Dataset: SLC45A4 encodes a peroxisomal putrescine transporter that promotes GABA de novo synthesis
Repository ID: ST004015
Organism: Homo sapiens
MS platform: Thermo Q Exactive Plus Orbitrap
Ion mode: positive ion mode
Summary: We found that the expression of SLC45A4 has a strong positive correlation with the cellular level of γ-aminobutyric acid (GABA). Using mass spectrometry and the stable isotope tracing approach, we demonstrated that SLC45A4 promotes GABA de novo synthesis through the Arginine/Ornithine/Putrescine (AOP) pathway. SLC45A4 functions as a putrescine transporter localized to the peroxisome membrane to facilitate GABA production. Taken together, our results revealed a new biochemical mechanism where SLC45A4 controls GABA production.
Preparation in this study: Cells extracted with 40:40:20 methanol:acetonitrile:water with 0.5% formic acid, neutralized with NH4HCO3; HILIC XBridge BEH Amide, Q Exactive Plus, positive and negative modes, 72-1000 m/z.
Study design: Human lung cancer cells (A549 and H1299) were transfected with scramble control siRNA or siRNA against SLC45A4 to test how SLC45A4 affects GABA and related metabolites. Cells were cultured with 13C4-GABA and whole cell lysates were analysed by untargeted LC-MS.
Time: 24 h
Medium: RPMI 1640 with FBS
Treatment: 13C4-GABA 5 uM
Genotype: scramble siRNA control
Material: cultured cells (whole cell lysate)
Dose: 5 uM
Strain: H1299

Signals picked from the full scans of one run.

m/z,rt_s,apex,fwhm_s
300.201,86,5.3e4,13
292.959,86,5.0e4,11
145.097,86,4.6e4,33
182.025,86,2.8e5,21
116.986,86,8.2e4,20
168.946,86,7.2e4,18
183.011,86,6.8e4,19
201.996,86,4.9e4,25
154.005,87,2.4e5,23
231.254,87,2.3e5,9
157.083,87,1.6e5,8
97.992,87,1.3e5,19
301.983,87,9.9e4,14
223.002,87,4.5e4,9
169.133,87,3.6e4,3
181.981,87,2.8e5,16
174.149,87,2.7e5,13
255.980,87,1.7e5,25
584.975,87,9.8e4,12
224.000,87,7.8e4,13
178.122,87,6.8e4,22
112.087,87,6.4e4,19
196.918,87,3.3e4,2
207.027,87,1.0e5,17
202.000,87,9.2e4,34
126.022,87,8.1e4,21
401.206,87,7.6e4,29
179.035,87,7.6e4,12
90.977,87,7.5e4,13
332.990,87,7.4e4,17
142.134,87,6.8e4,9
174.082,87,5.8e4,13
449.336,87,5.8e4,17
102.055,87,5.8e4,16
208.075,87,5.7e4,19
568.998,87,5.7e4,10
145.133,87,5.3e4,20
457.959,87,4.9e4,12
354.941,87,4.6e4,2
388.253,87,4.2e4,2
363.954,87,3.8e4,3
526.934,87,3.8e4,4
217.973,87,3.6e4,2
496.956,88,3.0e5,15
455.979,88,1.6e5,15
266.974,88,1.5e5,14
72.081,88,1.2e5,19
261.130,88,1.1e5,7
168.051,88,7.4e4,25
397.966,88,7.2e4,17
210.956,88,6.0e4,13
330.008,88,5.9e4,16
406.989,88,5.0e4,14
348.977,88,4.2e4,8
166.054,88,2.8e5,25
364.016,88,2.4e5,20
419.274,88,2.3e5,31
106.086,88,1.8e5,19
281.029,88,1.2e5,24
159.185,88,1.0e5,14
154.946,88,1.0e5,13
342.034,88,7.2e4,12
187.191,88,6.7e4,13
392.347,88,6.0e4,13
127.123,88,5.8e4,22
182.974,88,5.7e4,12
200.946,88,5.3e4,14
216.027,88,5.0e4,3
147.162,88,1.9e5,13
378.959,88,1.3e5,20
340.996,88,1.2e5,20
84.081,88,9.2e4,14
301.140,88,7.7e4,17
160.181,88,6.4e4,13
264.977,88,5.8e4,15
219.036,88,5.4e4,17
101.116,88,4.6e4,17
244.132,88,3.9e4,6
192.138,88,3.5e4,4
408.342,88,3.2e4,3
245.042,89,1.1e5,18
286.941,89,1.1e5,14
460.962,89,8.4e4,13
324.986,89,6.2e4,15
322.005,89,6.1e4,23
411.009,89,7.6e4,13
115.619,89,6.9e4,13
175.180,89,6.6e4,10
195.044,89,6.2e4,19
325.036,89,5.7e4,15
106.997,89,5.6e4,10
170.117,89,5.5e4,23
162.969,89,4.6e4,3
323.002,89,1.9e5,13
215.977,89,9.9e4,16
92.071,89,9.0e4,11
140.999,89,6.2e4,15
508.990,89,5.6e4,9
660.961,89,5.0e4,6
359.991,89,4.1e4,11
177.007,90,2.2e5,15
152.948,90,2.1e5,16
358.011,90,2.0e5,15
185.045,90,1.4e5,15
112.978,90,1.3e5,17
398.988,90,9.7e4,13
414.953,90,9.3e4,13
74.061,90,7.5e4,23
244.066,90,6.0e4,12
182.982,90,5.1e4,18
264.253,90,4.4e4,2
75.092,90,4.1e4,3
118.086,90,2.2e5,24
208.024,90,1.4e5,18
183.032,90,1.3e5,21
480.978,90,1.3e5,14
189.018,90,1.1e5,23
486.995,90,1.1e5,12
316.985,90,1.0e5,12
440.002,90,8.7e4,14
129.052,90,7.9e4,11
86.097,90,7.3e4,26
147.112,90,7.3e4,23
283.015,90,5.3e4,15
261.047,90,5.2e4,14
520.917,90,4.2e4,4
247.968,90,4.0e4,4
366.013,90,3.8e4,9
91.052,90,3.7e4,3
444.932,90,3.4e4,3
188.175,90,1.9e5,14
186.043,90,1.8e5,16
281.951,90,1.2e5,17
100.087,90,9.1e4,18
239.148,90,8.0e4,20
438.942,90,7.4e4,15
240.002,90,6.5e4,20
96.045,90,6.2e4,38
274.974,90,5.9e4,15
147.171,90,5.7e4,1
178.994,90,4.2e4,8
234.917,90,4.2e4,7
204.015,91,2.4e5,17
249.001,91,1.6e5,17
184.971,91,1.3e5,16
141.998,91,1.1e5,19
90.092,91,9.1e4,30
116.071,91,7.0e4,30
130.142,91,6.7e4,12
424.962,91,6.6e4,10
331.003,91,5.8e4,11
125.071,91,5.7e4,23
325.018,91,5.3e4,20
130.086,91,4.9e4,38
89.060,91,4.1e4,34
176.996,91,2.4e5,18
299.970,91,1.8e5,20
116.107,91,7.3e4,20
139.050,91,6.1e4,14
300.023,91,5.9e4,19
237.028,91,5.1e4,12
166.048,91,4.4e4,12
678.905,91,3.7e4,2
383.010,91,3.7e4,3
202.056,91,1.9e5,18
134.117,91,1.3e5,21
158.972,91,1.0e5,28
101.071,91,9.7e4,19
226.072,91,9.0e4,16
136.062,91,7.6e4,41
107.120,91,6.8e4,11
562.981,91,5.7e4,10
217.973,91,3.6e4,3
202.026,92,8.9e4,17
265.176,92,6.8e4,18
906.256,92,3.4e4,2
250.948,92,3.3e4,2
191.017,92,3.2e4,1
219.017,92,2.4e5,13
142.035,92,2.2e5,23
194.117,92,9.3e4,25
199.949,92,5.2e4,17
362.982,92,5.1e4,25
125.025,92,7.0e4,21
90.055,92,4.8e4,13
354.941,92,3.9e4,3
227.069,93,1.2e5,18
280.979,93,6.1e4,21
832.238,93,5.2e4,37
288.944,93,4.5e4,30
214.953,93,3.5e4,8
140.985,93,3.4e4,5
158.165,93,2.6e5,26
167.055,93,8.0e4,25
104.071,93,7.9e4,24
202.180,93,5.3e4,21
284.010,93,5.2e4,14
222.112,93,4.4e4,8
243.053,93,4.4e4,14
704.576,93,3.5e4,2
247.166,93,2.5e5,24
307.062,93,5.9e4,19
89.079,93,5.7e4,39
337.983,93,4.9e4,27
243.045,93,4.0e4,8
166.107,93,3.9e4,5
341.012,94,4.1e4,5
132.065,94,4.0e4,30
176.004,94,3.9e4,6
150.112,94,5.4e4,23
141.138,94,4.2e4,30
833.239,94,4.1e4,32
146.081,94,4.1e4,6
185.049,94,4.1e4,9
103.955,94,4.1e4,30
237.944,95,6.8e4,22
87.056,95,8.4e4,35
191.017,95,3.9e4,5
207.078,95,3.3e4,3
162.008,95,2.2e5,18
252.939,95,7.7e4,8
115.087,95,6.5e4,29
182.991,95,4.6e4,23
146.117,96,2.7e5,24
247.968,96,4.8e4,29
164.006,96,8.9e4,17
120.987,96,8.0e4,13
250.941,96,6.9e4,11
175.985,96,5.2e4,32
214.987,96,4.5e4,9
211.096,96,3.5e4,3
233.914,96,1.2e5,19
235.912,96,1.1e5,19
220.970,96,7.7e4,16
141.983,96,6.7e4,31
204.945,96,5.4e4,40
138.968,96,4.8e4,16
133.101,97,3.5e4,3
245.971,97,7.9e4,43
906.257,97,3.9e4,27
296.956,98,8.8e4,20
180.995,98,7.1e4,20
132.102,98,7.6e4,30
140.985,98,3.8e4,9
412.776,98,3.6e4,7
91.053,98,3.2e4,4
354.961,98,6.4e4,15
117.139,98,3.2e4,5
243.178,99,3.9e4,33
907.257,100,3.8e4,15
166.107,100,3.5e4,3
126.091,100,3.3e4,5
215.223,100,5.8e4,20
262.112,100,4.2e4,31
195.031,100,3.9e4,10
203.091,100,3.2e4,4
95.061,100,3.2e4,3
149.013,101,2.0e5,32
179.994,101,8.9e4,18
87.092,101,8.0e4,36
445.383,101,3.5e4,17
838.628,101,3.4e4,5
151.011,101,9.8e4,32
196.154,102,1.5e5,32
89.108,102,7.7e4,34
286.248,102,3.2e4,3
400.271,102,3.2e4,4
812.612,102,4.9e4,8
162.969,102,4.7e4,32
760.219,102,3.4e4,9
780.550,103,4.1e4,6
99.056,103,3.9e4,21
766.534,103,3.4e4,3
117.139,103,3.3e4,1
730.537,103,3.2e4,3
85.076,103,8.7e4,33
772.582,103,5.2e4,7
735.570,103,5.0e4,7
684.201,103,4.5e4,29
203.032,103,3.5e4,20
747.570,104,3.8e4,5
756.550,104,3.7e4,3
707.540,104,3.5e4,3
146.081,104,3.5e4,5
258.169,104,3.4e4,3
832.582,104,3.2e4,3
806.566,104,4.6e4,7
569.936,104,4.1e4,12
754.534,104,4.0e4,5
223.173,105,3.6e4,23
156.149,106,4.6e4,27
239.018,107,4.7e4,23
325.143,108,3.4e4,25
320.895,108,4.8e4,30
238.937,109,3.9e4,22
286.248,110,3.3e4,18
279.919,111,7.8e4,25
423.944,111,3.4e4,13
571.931,111,2.0e5,15
537.877,111,1.4e5,10
552.909,111,6.6e4,12
578.904,111,6.1e4,12
382.968,111,4.6e4,18
197.960,111,4.1e4,17
341.941,111,3.5e4,14
184.889,114,3.2e4,17
265.955,115,1.6e5,20
347.958,115,4.5e4,26
178.035,115,3.3e4,26
305.948,116,3.6e4,15
224.979,117,1.7e5,18
162.907,118,1.1e5,16
381.253,119,1.1e5,25
101.108,119,8.0e4,24
98.072,119,3.7e4,27
293.195,119,7.2e4,17
161.110,119,5.7e4,42
279.969,119,3.5e4,10
256.154,120,7.5e4,25
175.090,120,5.6e4,45
189.970,120,4.5e4,16
211.096,120,4.7e4,26
196.118,120,3.7e4,13
250.177,120,3.4e4,16
84.064,120,3.1e4,18
198.185,120,6.7e4,19
82.053,120,3.3e4,8
436.341,121,1.6e5,18
371.315,121,1.3e5,90
282.893,121,5.4e4,10
560.191,121,4.0e4,12
214.180,121,3.7e4,15
209.993,121,3.4e4,18
318.190,121,3.2e4,6
284.185,121,2.8e5,17
105.034,121,9.1e4,25
157.049,121,7.3e4,19
185.080,121,4.4e4,16
204.102,121,3.8e4,10
408.229,121,3.8e4,13
225.196,121,3.5e4,19
80.050,121,3.4e4,13
149.059,122,2.4e5,25
247.226,122,8.8e4,31
292.284,122,6.4e4,17
238.943,122,5.5e4,11
118.065,122,5.3e4,25
324.216,122,5.3e4,17
142.976,122,3.6e4,8
117.091,122,1.0e5,13
147.080,122,8.7e4,19
164.078,122,8.0e4,22
247.884,122,7.8e4,8
203.091,122,6.8e4,20
262.164,122,5.2e4,11
268.930,122,3.6e4,9
277.921,122,3.5e4,2
225.029,122,2.3e5,10
329.243,122,9.7e4,13
205.998,122,8.8e4,29
232.169,122,7.2e4,19
110.060,122,6.0e4,6
266.196,122,5.6e4,12
142.122,122,4.6e4,11
270.278,122,4.5e4,15
168.025,122,4.2e4,9
268.980,122,4.1e4,6
208.934,122,3.8e4,3
247.153,122,3.7e4,13
202.013,122,3.2e4,7
431.383,123,2.8e5,12
315.122,123,1.4e5,24
157.083,123,1.3e5,6
124.076,123,1.1e5,11
102.034,123,1.1e5,9
214.983,123,5.2e4,4
218.153,123,5.2e4,15
165.091,123,5.2e4,11
243.083,123,4.6e4,17
125.107,123,4.5e4,14
240.144,123,4.3e4,11
157.133,123,3.7e4,21
372.065,123,3.6e4,11
186.112,123,3.5e4,9
203.995,123,1.6e5,101
207.159,123,1.6e5,15
113.107,123,1.6e5,37
193.002,123,1.6e5,5
117.102,123,1.5e5,13
296.242,123,1.2e5,11
336.310,123,1.2e5,16
273.253,123,1.0e5,11
235.153,123,9.9e4,18
191.127,123,7.7e4,16
205.993,123,7.2e4,80
194.997,123,6.3e4,4
316.320,123,5.4e4,8
437.345,123,4.9e4,16
252.216,123,4.8e4,9
308.206,123,4.6e4,17
